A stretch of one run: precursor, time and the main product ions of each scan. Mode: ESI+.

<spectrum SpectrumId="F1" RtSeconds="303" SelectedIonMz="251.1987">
<mz>95.086 101.064 109.068 109.101 110.039 135.113 137.008 138.117 149.007 153.091 163.152 163.995 179.103 180.091 193.122 197.082 200.134 208.102 209.061 210.128 211.135 213.030 218.124 233.103 233.183 235.167 247.087 249.221</mz>
<rel_int>51.56 50.24 51.12 37.78 25.34 32.88 35.12 32.44 43.12 37.78 37.78 38.22 28.00 48.44 100.00 24.00 55.55 32.88 31.55 44.01 30.67 51.56 43.12 40.88 69.78 35.57 31.11 49.79</rel_int>
</spectrum>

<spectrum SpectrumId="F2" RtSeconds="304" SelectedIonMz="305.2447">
<mz>85.064 89.061 95.047 111.115 136.080 141.060 144.962 146.997 167.071 188.138 191.188 203.074 207.137 209.123 209.199 212.215 221.168 227.200 247.083 249.186 251.200 251.232 255.103 259.117 271.175 283.091 288.157 305.244</mz>
<rel_int>10.96 14.95 14.69 15.08 10.44 12.76 14.17 9.67 15.21 10.57 16.63 12.37 15.47 10.57 13.53 10.31 12.50 24.61 12.12 13.92 12.24 9.92 12.50 13.79 10.18 21.13 10.96 100.00</rel_int>
</spectrum>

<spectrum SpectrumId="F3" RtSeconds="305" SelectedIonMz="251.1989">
<mz>96.049 99.041 111.081 117.089 118.096 121.099 127.076 127.110 168.037 171.086 172.114 177.172 181.040 186.998 190.143 191.177 193.123 202.113 209.020 209.065 209.119 215.060 219.126 224.089 230.979 233.115 237.180 251.202</mz>
<rel_int>32.69 12.08 16.16 17.76 19.71 17.76 16.87 15.81 12.96 19.01 15.81 17.59 53.66 22.02 28.25 11.90 12.08 16.16 13.32 15.81 21.50 14.21 14.39 13.32 15.99 13.32 14.03 100.00</rel_int>
</spectrum>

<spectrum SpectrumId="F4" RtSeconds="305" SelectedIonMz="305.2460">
<mz>101.059 115.077 117.040 137.037 139.076 149.094 172.091 177.103 195.144 201.027 207.094 209.193 218.127 223.100 224.164 225.066 233.145 235.170 245.080 251.203 264.130 265.078 271.218 283.099 285.165 303.227 303.293 305.242</mz>
<rel_int>21.59 17.13 21.01 15.17 18.68 21.79 15.76 23.54 19.85 16.74 22.96 18.29 20.81 25.49 20.81 16.54 25.29 14.20 13.82 16.15 17.13 29.37 21.01 29.96 15.56 40.09 17.50 100.00</rel_int>
</spectrum>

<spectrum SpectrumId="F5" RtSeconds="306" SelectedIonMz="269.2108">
<mz>82.035 95.089 99.043 109.100 115.075 119.086 138.142 151.110 151.153 167.078 175.123 183.048 193.195 195.220 203.105 208.102 222.091 228.097 229.186 250.184 250.261 251.202 251.234 252.103 252.193 253.217 261.097 269.207</mz>
<rel_int>16.31 15.95 14.16 23.66 15.23 13.79 18.82 13.26 19.18 25.10 19.71 14.88 15.59 16.49 13.44 13.26 14.88 14.16 18.82 16.66 14.51 51.61 15.05 14.70 19.18 51.42 14.16 100.00</rel_int>
</spectrum>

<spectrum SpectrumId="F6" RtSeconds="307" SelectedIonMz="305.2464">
<mz>85.065 95.086 100.121 101.060 107.075 111.047 113.024 117.065 128.115 136.120 157.091 163.027 169.107 171.009 183.173 191.175 207.052 209.158 211.177 217.149 221.100 229.179 245.114 247.134 252.208 283.707 288.206 305.244</mz>
<rel_int>11.04 9.22 8.25 11.25 9.64 10.18 13.61 10.39 9.11 8.68 8.36 8.47 14.26 14.04 9.75 8.90 9.11 10.29 13.29 10.72 14.79 11.25 8.58 10.08 9.86 11.79 10.08 100.00</rel_int>
</spectrum>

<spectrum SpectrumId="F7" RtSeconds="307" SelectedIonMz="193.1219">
<mz>95.049 105.036 106.065 111.082 133.017 134.018 135.033 135.091 136.074 144.959 149.063 151.029 155.039 165.091 167.070 171.054 175.059 176.981 181.083 193.121</mz>
<rel_int>2.46 2.96 2.04 1.72 2.38 1.61 1.56 2.09 1.32 1.30 5.74 4.87 3.70 1.48 12.48 1.98 2.14 2.30 2.62 100.00</rel_int>
</spectrum>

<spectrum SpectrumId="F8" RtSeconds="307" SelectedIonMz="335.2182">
<mz>97.099 111.045 127.111 152.998 191.022 199.103 213.124 234.953 239.100 251.122 251.148 251.199 262.151 263.245 274.082 291.101 293.164 294.090 299.200 316.286 317.216 319.145 327.114 333.163 333.203 333.275 333.330 335.218</mz>
<rel_int>4.91 3.49 10.03 3.88 4.39 4.22 3.53 9.82 4.57 4.09 4.78 3.57 5.55 3.79 4.18 3.36 6.20 3.45 7.02 3.88 8.10 3.32 3.96 3.49 33.20 4.48 7.67 100.00</rel_int>
</spectrum>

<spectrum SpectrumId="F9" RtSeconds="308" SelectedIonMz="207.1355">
<mz>116.109 125.025 132.033 160.117 162.102 166.061 191.167 207.135</mz>
<rel_int>5.35 10.10 7.13 10.89 20.40 11.09 13.66 100.00</rel_int>
</spectrum>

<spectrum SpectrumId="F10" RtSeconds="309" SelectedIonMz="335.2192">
<mz>107.070 108.083 121.110 125.020 135.127 139.115 151.069 181.067 217.074 229.101 235.124 245.140 249.152 250.937 253.140 255.239 261.135 278.184 282.222 291.175 292.153 293.159 301.153 302.218 319.222 333.206 333.329 335.219</mz>
<rel_int>3.94 6.98 6.09 5.13 4.77 5.25 9.61 4.59 5.25 4.47 5.91 4.47 5.37 6.45 4.42 6.86 4.35 4.83 4.24 4.00 4.95 9.19 5.25 4.30 5.07 32.69 9.37 100.00</rel_int>
</spectrum>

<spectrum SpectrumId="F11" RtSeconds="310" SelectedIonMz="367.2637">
<mz>85.033 97.017 149.094 151.071 153.005 161.095 167.066 169.151 171.014 179.106 205.144 207.109 235.058 237.107 263.165 266.179 271.164 283.164 307.210 308.167 313.145 321.245 327.113 351.266 354.183 365.204 365.265 367.259</mz>
<rel_int>9.83 14.18 10.20 9.95 10.32 11.82 10.57 10.94 20.02 12.19 13.18 11.94 11.32 11.69 12.56 16.66 9.45 12.56 15.80 9.70 10.08 9.45 10.32 9.45 11.19 9.33 13.18 100.00</rel_int>
</spectrum>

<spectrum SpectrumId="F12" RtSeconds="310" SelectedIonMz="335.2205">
<mz>121.067 125.024 128.069 129.080 136.072 151.095 154.066 167.107 171.133 179.070 229.035 249.185 251.114 252.968 254.130 261.241 271.111 275.117 275.162 293.214 295.227 299.208 300.213 316.197 317.291 333.203 333.327 335.223</mz>
<rel_int>5.43 6.47 7.22 6.07 5.49 4.91 7.80 4.56 5.37 4.62 6.35 4.74 10.17 4.68 5.03 6.01 4.62 5.72 12.48 6.70 6.64 13.34 4.68 5.08 5.26 29.86 11.61 100.00</rel_int>
</spectrum>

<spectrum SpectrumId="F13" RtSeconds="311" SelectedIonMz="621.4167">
<mz>127.070 246.103 249.147 261.875 265.100 273.181 275.196 277.188 287.948 290.919 309.199 313.250 321.239 323.258 335.210 335.233 337.236 338.249 351.217 367.262 381.327 383.213 383.263 430.940 462.228 517.395 565.054 621.419</mz>
<rel_int>7.82 6.01 6.51 6.67 5.76 9.72 6.01 5.93 6.84 7.25 9.31 6.01 31.37 8.65 9.06 7.33 10.63 7.82 5.85 11.78 6.43 5.85 6.92 6.26 7.50 6.01 7.17 100.00</rel_int>
</spectrum>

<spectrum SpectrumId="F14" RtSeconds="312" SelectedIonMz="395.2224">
<mz>121.099 151.033 151.078 169.197 178.054 231.088 233.092 241.194 277.217 282.245 283.218 303.173 319.221 321.325 333.188 334.109 351.158 355.128 358.113 362.265 377.199 378.206 379.315 380.320 387.256 393.279 393.361 395.223</mz>
<rel_int>3.84 3.93 3.89 5.79 4.90 3.09 2.96 4.64 4.28 3.49 4.55 4.11 3.53 3.36 3.45 3.49 3.00 3.27 3.71 6.14 5.34 3.05 7.07 3.71 4.15 4.20 3.93 100.00</rel_int>
</spectrum>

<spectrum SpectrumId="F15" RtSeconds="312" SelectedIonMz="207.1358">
<mz>107.955 115.078 153.092 164.123 165.054 173.051 179.095 181.040 189.019 189.155 203.049 207.135</mz>
<rel_int>21.18 44.12 24.12 15.59 29.42 20.89 6.18 17.05 20.89 19.70 19.70 100.00</rel_int>
</spectrum>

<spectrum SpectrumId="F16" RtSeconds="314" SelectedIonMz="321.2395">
<mz>79.059 85.030 113.098 150.063 156.068 181.047 189.084 193.947 207.099 237.100 239.180 245.101 247.200 248.132 250.120 255.128 277.038 277.161 279.144 286.247 303.313 304.119 305.270 306.244 319.225 319.284 319.384 321.240</mz>
<rel_int>1.68 2.05 1.81 1.39 2.31 1.29 1.49 1.41 1.82 1.39 1.60 1.42 1.32 1.37 1.81 1.79 1.60 1.62 1.44 1.42 1.41 1.62 1.77 1.34 45.31 1.30 2.40 100.00</rel_int>
</spectrum>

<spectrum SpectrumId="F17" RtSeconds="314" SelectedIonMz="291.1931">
<mz>77.004 97.066 111.011 153.129 155.110 167.072 177.163 178.161 208.208 209.245 209.958 214.080 228.137 235.176 244.031 249.061 251.161 255.189 255.225 255.965 257.187 271.126 274.078 275.252 278.067 287.102 289.216 291.195</mz>
<rel_int>4.08 6.81 1.83 2.91 5.40 3.76 9.44 4.13 1.17 1.13 3.15 4.84 5.21 3.90 1.97 2.35 4.79 3.24 3.43 2.77 2.02 3.00 3.76 2.96 3.38 2.58 1.92 100.00</rel_int>
</spectrum>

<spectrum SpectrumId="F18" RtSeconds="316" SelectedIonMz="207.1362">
<mz>89.040 127.080 135.075 165.062 189.141 191.164 207.138</mz>
<rel_int>22.00 21.56 28.88 13.55 16.89 13.78 100.00</rel_int>
</spectrum>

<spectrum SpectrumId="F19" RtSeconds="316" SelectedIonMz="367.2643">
<mz>95.018 99.064 109.100 113.062 115.057 125.060 129.052 136.073 153.002 155.025 171.012 186.135 187.122 237.182 238.159 241.101 244.085 251.929 265.079 277.213 295.014 303.075 307.216 307.254 365.223 365.265 365.309 367.261</mz>
<rel_int>9.06 11.84 9.95 11.03 6.90 8.97 10.05 7.62 7.09 7.26 9.33 7.09 11.75 8.70 7.18 7.26 8.88 8.88 9.78 6.90 8.43 10.76 25.56 10.76 14.79 22.24 10.49 100.00</rel_int>
</spectrum>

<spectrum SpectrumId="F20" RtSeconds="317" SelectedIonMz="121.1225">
<mz>79.075 80.076 103.112 104.119 121.121</mz>
<rel_int>36.35 10.61 83.98 28.86 100.00</rel_int>
</spectrum>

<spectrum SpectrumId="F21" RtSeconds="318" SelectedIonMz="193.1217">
<mz>95.047 115.037 117.017 137.060 151.029 151.072 153.044 165.112 167.068 175.145 177.079 177.113 183.169 193.123</mz>
<rel_int>17.97 6.74 2.12 4.36 5.39 8.92 4.56 6.03 18.23 5.52 4.56 5.65 4.49 100.00</rel_int>
</spectrum>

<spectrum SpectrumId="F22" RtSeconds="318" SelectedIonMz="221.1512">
<mz>80.054 84.960 90.973 95.049 97.008 121.090 135.117 136.954 142.999 149.022 154.972 157.079 161.012 161.069 162.006 163.026 172.115 175.099 177.046 179.022 179.978 181.040 186.009 197.006 198.023 204.123 205.146 221.151</mz>
<rel_int>12.11 12.41 10.19 10.49 11.96 3.99 8.12 9.16 17.43 24.67 8.86 16.83 24.22 13.73 11.08 29.98 8.57 11.08 24.22 40.92 15.52 39.14 12.85 7.09 7.83 7.98 11.67 100.00</rel_int>
</spectrum>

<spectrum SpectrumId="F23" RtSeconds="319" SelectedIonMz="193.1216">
<mz>95.048 115.004 117.092 133.022 133.103 137.062 148.064 151.032 152.024 160.819 167.023 167.070 175.060 179.061 193.121</mz>
<rel_int>9.52 11.10 8.37 10.75 6.17 5.99 8.19 5.90 9.25 7.23 6.34 20.18 3.61 8.37 100.00</rel_int>
</spectrum>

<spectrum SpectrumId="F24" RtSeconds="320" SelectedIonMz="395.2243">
<mz>95.086 99.062 106.083 136.073 175.125 179.113 228.173 229.113 233.150 239.068 240.114 241.158 250.036 279.047 297.131 297.231 313.225 319.250 319.307 320.274 341.246 352.258 377.210 379.201 379.309 393.200 393.265 395.221</mz>
<rel_int>6.78 5.45 8.11 6.71 7.62 5.17 6.71 5.66 7.48 6.36 5.31 5.10 4.96 5.59 5.03 4.96 6.50 5.17 6.08 6.50 7.13 5.31 13.56 6.29 7.90 5.52 6.22 100.00</rel_int>
</spectrum>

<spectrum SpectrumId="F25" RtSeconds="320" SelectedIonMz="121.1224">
<mz>79.075 97.028 102.983 103.113 121.123</mz>
<rel_int>35.72 9.99 6.85 73.00 100.00</rel_int>
</spectrum>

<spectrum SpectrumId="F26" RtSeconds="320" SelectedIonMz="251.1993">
<mz>87.992 93.067 95.095 110.074 110.105 115.112 137.058 137.124 147.120 163.027 168.033 172.119 174.124 175.066 191.028 193.076 193.114 195.022 195.177 196.060 205.083 209.038 215.171 217.072 219.135 222.124 235.132 251.200</mz>
<rel_int>8.91 11.99 14.26 10.81 9.98 8.44 7.84 11.05 8.67 10.69 8.55 7.96 9.86 9.86 9.74 12.12 7.60 9.74 10.33 8.31 8.79 10.45 8.55 9.14 9.74 12.23 12.94 100.00</rel_int>
</spectrum>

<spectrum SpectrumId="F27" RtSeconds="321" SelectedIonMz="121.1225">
<mz>79.076 84.961 103.111 104.116 121.122</mz>
<rel_int>60.99 11.14 100.00 16.99 71.44</rel_int>
</spectrum>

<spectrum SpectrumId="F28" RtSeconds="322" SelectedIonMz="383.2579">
<mz>114.094 125.037 130.085 141.126 179.119 188.998 200.115 238.099 265.043 277.214 283.167 297.081 300.153 301.076 303.080 315.010 323.136 323.203 325.258 339.225 339.348 343.191 355.819 363.234 366.285 367.271 381.243 383.259</mz>
<rel_int>0.76 1.05 1.43 0.96 1.29 1.27 1.04 1.19 0.75 1.57 0.98 0.88 0.65 0.66 0.74 0.91 0.70 0.69 1.54 0.71 0.76 0.66 1.16 1.38 0.86 1.49 42.87 100.00</rel_int>
</spectrum>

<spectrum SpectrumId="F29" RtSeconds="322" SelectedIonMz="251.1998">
<mz>107.120 116.005 125.137 133.100 137.018 147.120 169.002 171.135 172.116 191.030 191.099 195.100 195.176 196.124 207.168 209.086 209.122 213.138 218.127 220.141 233.110 249.179</mz>
<rel_int>73.69 67.66 54.13 62.40 65.42 46.62 45.11 51.12 48.86 45.11 37.60 100.00 45.87 61.62 53.36 55.64 72.18 63.13 77.43 73.69 30.08 70.67</rel_int>
</spectrum>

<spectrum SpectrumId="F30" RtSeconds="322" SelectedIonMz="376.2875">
<mz>82.108 95.017 113.026 121.098 124.036 131.055 172.093 182.053 234.037 251.121 251.151 259.058 263.224 272.067 273.188 275.154 287.158 291.193 315.277 323.240 325.253 335.045 340.240 341.253 342.252 343.260 346.187 359.260</mz>
<rel_int>6.46 5.67 7.45 7.52 7.19 5.87 5.87 5.54 8.77 10.16 5.80 7.26 7.45 6.00 5.87 5.61 5.54 7.45 6.99 18.53 10.22 7.52 5.74 100.00 30.81 7.26 5.87 7.26</rel_int>
</spectrum>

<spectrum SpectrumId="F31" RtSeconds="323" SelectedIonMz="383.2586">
<mz>116.078 132.966 139.115 155.030 165.136 174.012 198.107 223.171 232.014 247.146 257.125 271.106 301.135 312.128 324.144 324.243 326.173 343.248 363.253 364.250 365.134 365.266 366.248 367.262 381.106 381.187 381.245 383.259</mz>
<rel_int>0.74 0.72 0.52 0.56 0.97 1.12 0.64 0.55 0.58 0.55 0.66 0.60 0.53 0.57 0.74 0.76 0.69 1.14 0.60 0.52 0.61 1.36 0.69 0.82 0.62 0.88 42.99 100.00</rel_int>
</spectrum>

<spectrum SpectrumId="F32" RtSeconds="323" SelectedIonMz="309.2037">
<mz>87.044 105.069 109.065 121.058 125.026 129.052 141.041 153.116 157.102 171.016 191.110 193.126 206.987 217.147 217.202 221.114 221.151 223.051 235.170 239.103 246.127 250.188 293.208 296.215 307.212 307.258 307.315 309.203</mz>
<rel_int>18.14 15.23 10.33 11.21 13.73 10.58 12.72 10.33 13.10 13.48 14.36 12.34 10.20 12.34 13.85 20.78 37.28 11.71 22.05 11.33 14.11 16.13 26.20 10.46 13.85 42.94 15.37 100.00</rel_int>
</spectrum>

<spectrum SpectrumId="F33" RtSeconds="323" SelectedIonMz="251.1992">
<mz>93.073 96.081 101.056 109.066 134.981 135.117 137.055 140.050 141.081 162.104 166.088 170.181 171.216 179.105 186.066 191.019 191.988 192.923 193.121 197.116 207.125 217.113 221.155 223.087 235.214 237.086 249.141 251.201</mz>
<rel_int>7.95 8.14 15.14 7.76 8.43 6.71 6.41 9.48 7.37 8.14 8.24 10.92 7.76 19.54 11.21 14.17 7.57 6.80 10.73 10.35 7.66 8.04 7.18 8.14 9.10 10.06 6.61 100.00</rel_int>
</spectrum>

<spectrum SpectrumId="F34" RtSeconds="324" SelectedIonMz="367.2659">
<mz>100.112 124.029 127.089 152.997 153.056 155.113 171.013 173.154 175.133 183.133 207.097 209.190 213.070 270.100 272.887 283.066 307.208 307.256 308.215 309.207 311.279 329.244 329.282 330.288 349.259 365.140 365.221 367.263</mz>
<rel_int>5.36 5.55 6.55 5.95 5.42 6.48 6.15 7.28 6.88 6.02 6.15 6.09 5.62 6.48 9.39 5.49 14.36 13.35 6.35 7.60 8.86 5.36 5.82 7.01 5.16 5.49 6.09 100.00</rel_int>
</spectrum>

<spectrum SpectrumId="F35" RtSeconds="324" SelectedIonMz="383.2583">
<mz>84.078 115.115 137.066 158.154 173.154 193.158 213.088 218.070 239.213 245.232 253.215 265.120 273.160 277.146 283.210 289.168 299.098 325.176 340.220 342.058 344.156 351.255 365.247 366.271 380.265 381.242 381.317 383.259</mz>
<rel_int>0.52 0.81 0.69 0.68 0.90 0.61 0.73 0.54 0.71 0.57 0.78 0.52 0.71 0.63 0.52 0.68 0.52 0.56 0.56 0.60 0.52 0.87 2.44 0.52 0.63 42.72 0.79 100.00</rel_int>
</spectrum>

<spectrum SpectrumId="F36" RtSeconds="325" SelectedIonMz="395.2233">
<mz>95.016 113.099 177.995 185.123 209.118 219.120 235.140 241.123 249.225 255.175 261.174 269.181 271.169 291.150 291.185 293.085 309.126 315.079 315.192 340.237 341.241 356.098 366.926 374.242 377.214 379.276 379.313 395.226</mz>
<rel_int>4.10 5.15 3.15 3.96 3.24 3.20 4.29 2.96 3.91 3.48 3.43 5.05 3.77 5.15 4.58 4.15 3.58 4.96 5.20 3.15 4.29 3.86 3.15 3.48 8.97 3.34 8.92 100.00</rel_int>
</spectrum>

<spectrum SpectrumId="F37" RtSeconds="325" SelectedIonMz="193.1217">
<mz>109.014 109.092 111.040 115.006 117.091 136.069 137.060 150.021 150.107 151.026 164.984 167.068 175.052 175.070 178.030 191.034 193.124</mz>
<rel_int>8.08 9.23 10.91 6.61 10.60 7.34 19.73 7.03 10.39 20.78 9.55 7.45 8.39 11.65 6.30 6.61 100.00</rel_int>
</spectrum>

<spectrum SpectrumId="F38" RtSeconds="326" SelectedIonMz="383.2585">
<mz>83.059 95.086 114.096 129.054 170.101 175.133 193.097 203.174 231.095 233.175 236.100 249.140 261.092 264.207 265.144 287.149 297.036 301.177 326.140 341.192 363.238 365.246 380.751 381.197 381.245 381.325 381.387 383.260</mz>
<rel_int>0.90 0.85 0.93 1.12 0.65 0.82 0.79 0.86 0.61 0.65 1.10 0.60 1.00 0.79 0.63 0.61 0.71 0.96 0.80 0.62 1.12 0.97 0.78 1.95 38.67 1.05 0.61 100.00</rel_int>
</spectrum>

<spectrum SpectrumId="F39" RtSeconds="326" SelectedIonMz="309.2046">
<mz>81.033 83.022 111.085 121.101 123.005 123.076 127.113 137.006 137.059 137.091 141.060 141.098 141.130 159.115 192.181 194.127 222.069 235.239 241.002 251.204 253.182 265.252 279.711 293.202 294.148 307.209 307.265 309.204</mz>
<rel_int>17.40 25.42 14.72 16.55 17.05 14.55 15.72 15.05 35.96 16.89 14.05 17.72 17.90 15.38 14.72 16.72 14.05 14.72 20.40 29.59 24.91 17.05 14.21 18.90 14.21 28.93 25.07 100.00</rel_int>
</spectrum>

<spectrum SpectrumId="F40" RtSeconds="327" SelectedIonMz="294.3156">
<mz>95.085 110.104 136.075 146.068 153.051 163.109 165.989 166.173 167.121 170.123 179.109 180.104 182.101 189.175 203.143 219.178 220.102 235.172 237.190 247.108 249.186 259.196 275.140 277.163 277.218 292.197 292.294 294.317</mz>
<rel_int>3.48 2.19 1.92 2.19 1.85 2.44 1.92 1.83 2.51 2.69 5.52 2.10 2.35 1.81 1.92 1.81 1.99 5.25 2.01 1.85 1.81 2.33 2.15 3.12 2.15 3.30 3.37 100.00</rel_int>
</spectrum>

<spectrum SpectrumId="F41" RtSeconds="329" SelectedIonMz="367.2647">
<mz>101.057 114.062 124.040 139.036 156.084 171.014 186.995 230.988 252.274 283.084 284.248 287.152 287.260 307.209 307.249 308.221 314.213 314.912 321.246 325.249 329.287 330.298 331.305 332.206 364.757 365.198 365.268 367.262</mz>
<rel_int>6.11 5.23 4.30 6.06 4.25 5.39 4.25 5.13 4.82 13.11 4.20 6.43 4.20 12.54 4.40 6.53 4.40 4.66 4.51 5.29 4.40 7.10 4.56 4.77 5.65 5.34 11.51 100.00</rel_int>
</spectrum>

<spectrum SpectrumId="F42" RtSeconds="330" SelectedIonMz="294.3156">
<mz>85.100 87.042 95.085 121.066 123.080 123.116 137.095 177.161 179.104 179.146 180.968 181.052 193.983 195.177 203.138 207.092 215.088 235.166 237.112 249.180 251.201 264.144 266.299 271.087 275.198 292.079 292.298 294.314</mz>
<rel_int>3.05 2.04 1.66 3.37 3.31 2.31 2.13 2.19 4.41 2.84 2.28 2.43 1.60 2.37 2.60 1.86 2.07 4.59 2.69 1.72 1.95 2.51 2.99 2.84 2.49 2.81 4.88 100.00</rel_int>
</spectrum>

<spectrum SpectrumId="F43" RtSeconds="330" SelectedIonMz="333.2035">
<mz>85.101 95.087 105.072 111.120 113.064 136.074 149.061 167.106 178.182 182.159 183.166 194.056 225.148 236.099 243.216 247.087 255.186 261.186 272.157 273.050 275.107 275.204 299.260 311.109 313.296 331.213 331.298 333.205</mz>
<rel_int>6.23 6.26 3.74 3.41 4.39 2.69 5.45 3.98 3.27 3.92 3.34 3.98 3.98 4.05 2.72 3.74 4.12 2.79 3.34 3.20 2.72 3.61 4.80 2.66 3.37 5.00 5.21 100.00</rel_int>
</spectrum>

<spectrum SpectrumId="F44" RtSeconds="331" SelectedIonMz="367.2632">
<mz>101.058 114.093 157.077 173.011 194.910 200.116 201.165 205.112 213.090 220.122 224.116 227.087 235.175 250.147 259.139 265.078 285.106 304.760 306.216 307.226 309.158 330.295 331.274 343.181 343.267 349.267 365.260 367.263</mz>
<rel_int>5.25 5.71 4.72 6.71 4.61 5.89 5.31 4.55 5.07 4.32 5.89 4.26 6.41 5.01 5.31 12.48 5.89 6.65 6.24 4.61 4.78 4.84 4.90 4.90 5.19 12.13 7.35 100.00</rel_int>
</spectrum>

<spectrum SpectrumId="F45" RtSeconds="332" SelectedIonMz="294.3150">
<mz>95.089 107.084 109.025 115.081 123.037 125.025 129.039 133.101 137.099 145.092 151.079 158.970 165.994 167.038 179.106 189.044 191.103 200.095 211.174 212.144 235.160 242.174 251.065 251.151 252.259 267.228 275.158 294.317</mz>
<rel_int>2.54 1.78 1.68 2.08 2.20 3.76 1.95 2.37 2.44 2.08 2.56 3.30 2.59 2.34 1.76 1.98 1.98 2.42 2.42 3.49 3.22 2.20 2.00 2.34 3.05 2.34 2.93 100.00</rel_int>
</spectrum>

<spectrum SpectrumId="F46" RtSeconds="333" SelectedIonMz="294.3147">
<mz>111.077 117.069 153.127 161.134 165.087 165.115 167.070 167.107 174.099 175.132 184.121 196.118 197.150 207.026 219.167 221.148 228.119 231.180 233.171 235.206 237.179 259.204 277.219 279.226 283.195 284.690 292.299 294.314</mz>
<rel_int>2.06 2.60 1.81 1.99 1.83 1.90 2.30 2.46 2.78 2.19 1.92 2.33 4.14 1.99 1.81 4.79 2.08 2.28 2.10 2.10 1.81 2.03 3.25 3.14 4.32 2.10 3.30 100.00</rel_int>
</spectrum>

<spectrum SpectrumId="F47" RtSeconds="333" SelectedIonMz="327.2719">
<mz>91.053 95.014 99.044 113.026 117.037 141.052 145.103 155.145 173.013 193.006 235.240 237.082 243.101 249.266 261.100 275.219 284.191 285.164 293.210 293.291 307.180 308.016 308.214 309.204 309.277 311.271 325.252 327.272</mz>
<rel_int>4.80 25.66 8.60 6.31 4.53 4.80 4.62 5.35 4.21 3.84 4.80 4.57 7.96 4.07 4.39 4.57 4.71 9.65 8.28 4.94 3.89 3.93 7.09 5.26 4.85 3.89 4.07 100.00</rel_int>
</spectrum>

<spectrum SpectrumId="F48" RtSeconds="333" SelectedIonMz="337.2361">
<mz>123.044 125.019 137.138 144.116 149.096 151.069 157.059 163.106 177.165 196.968 219.134 223.134 249.266 251.132 257.054 263.159 277.211 278.181 284.835 294.082 305.201 315.161 319.213 321.262 335.185 335.219 335.260 337.232</mz>
<rel_int>7.46 9.11 9.59 10.37 6.59 20.45 7.75 8.14 10.37 6.78 7.27 12.40 8.43 7.65 6.88 13.18 11.53 9.78 8.53 8.33 7.56 7.07 10.66 10.37 7.17 57.67 17.44 100.00</rel_int>
</spectrum>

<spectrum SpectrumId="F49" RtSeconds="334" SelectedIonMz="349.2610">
<mz>99.043 137.011 149.103 151.094 171.014 179.119 195.064 217.196 223.129 224.119 229.116 235.212 238.257 251.158 251.221 251.251 252.169 259.018 283.126 288.975 305.197 307.210 329.280 331.302 333.272 347.181 347.253 349.257</mz>
<rel_int>8.53 9.69 10.31 9.27 8.73 10.00 14.42 9.58 9.69 10.11 9.27 8.63 8.95 9.05 10.74 10.21 9.05 8.73 9.27 11.58 10.53 100.00 11.79 8.73 12.63 9.89 28.22 47.90</rel_int>
</spectrum>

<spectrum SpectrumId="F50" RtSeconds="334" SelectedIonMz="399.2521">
<mz>95.014 98.033 125.025 211.246 224.146 233.159 257.241 269.119 270.168 289.107 310.166 311.222 314.182 339.245 341.357 343.080 359.214 359.434 359.773 361.252 377.812 379.316 380.315 381.323 397.241 397.292 397.324 399.253</mz>
<rel_int>14.37 12.02 13.64 13.20 19.80 12.46 11.88 21.41 13.20 19.36 15.54 12.46 15.39 13.20 20.39 16.42 12.46 12.17 14.81 13.78 17.74 32.10 41.06 13.64 90.62 12.46 53.81 100.00</rel_int>
</spectrum>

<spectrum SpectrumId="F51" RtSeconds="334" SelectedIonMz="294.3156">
<mz>87.044 95.086 99.063 109.103 111.044 113.059 125.059 153.127 175.111 185.133 189.100 193.081 203.133 208.191 215.089 221.122 224.244 235.167 235.199 237.184 244.290 251.199 277.157 277.224 289.094 292.202 292.301 294.318</mz>
<rel_int>1.95 2.53 2.51 1.54 2.33 3.14 2.51 1.67 2.66 1.95 2.66 1.60 2.00 1.98 2.13 2.00 2.18 1.80 1.62 5.83 2.56 2.28 2.08 2.05 2.08 2.20 1.93 100.00</rel_int>
</spectrum>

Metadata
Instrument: maXis
Sample: run type: blank; method: C18 reverse phase, ESI positive, maXis
Data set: Shiseido skin samples
Tags: skin, beauty products
